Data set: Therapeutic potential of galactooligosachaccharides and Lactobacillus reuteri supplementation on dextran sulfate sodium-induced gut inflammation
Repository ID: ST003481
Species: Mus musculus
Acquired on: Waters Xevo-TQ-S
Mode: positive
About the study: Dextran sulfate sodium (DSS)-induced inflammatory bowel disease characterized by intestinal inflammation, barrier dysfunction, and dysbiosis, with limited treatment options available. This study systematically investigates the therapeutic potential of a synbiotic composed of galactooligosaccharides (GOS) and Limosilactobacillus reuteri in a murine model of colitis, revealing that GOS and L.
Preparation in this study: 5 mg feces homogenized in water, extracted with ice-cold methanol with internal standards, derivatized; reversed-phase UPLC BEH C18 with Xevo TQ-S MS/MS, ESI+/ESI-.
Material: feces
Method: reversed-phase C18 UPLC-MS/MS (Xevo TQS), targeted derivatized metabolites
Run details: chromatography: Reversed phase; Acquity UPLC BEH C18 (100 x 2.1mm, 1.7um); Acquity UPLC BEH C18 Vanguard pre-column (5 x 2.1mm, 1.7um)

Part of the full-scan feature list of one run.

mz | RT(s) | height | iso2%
131.900 | 283 | 1.8e4 | -
493.100 | 283 | 6.2e3 | -
432.010 | 283 | 2.0e5 | -
402.001 | 284 | 2.9e4 | -
432.010 | 286 | 1.7e5 | -
493.100 | 286 | 2.6e4 | -
345.000 | 288 | 2.4e6 | -
481.100 | 289 | 8.4e3 | -
340.000 | 289 | 7.1e5 | -
432.010 | 289 | 2.0e5 | -
532.200 | 291 | 5.4e3 | -
432.010 | 291 | 2.4e5 | -
493.100 | 292 | 1.2e4 | -
432.010 | 296 | 1.8e5 | -
131.900 | 296 | 1.1e4 | -
402.001 | 297 | 3.1e5 | -
481.100 | 299 | 4.8e4 | -
493.100 | 300 | 6.6e3 | -
532.200 | 301 | 1.3e6 | -
345.000 | 301 | 1.1e5 | -
432.010 | 301 | 3.0e4 | -
432.010 | 305 | 2.1e5 | -
340.000 | 305 | 1.5e4 | -
432.010 | 308 | 1.9e5 | -
432.010 | 309 | 2.3e5 | -
131.900 | 309 | 1.4e4 | -
532.200 | 310 | 2.5e5 | -
345.000 | 312 | 2.1e4 | -
432.010 | 314 | 1.9e5 | -
481.100 | 315 | 1.1e4 | -
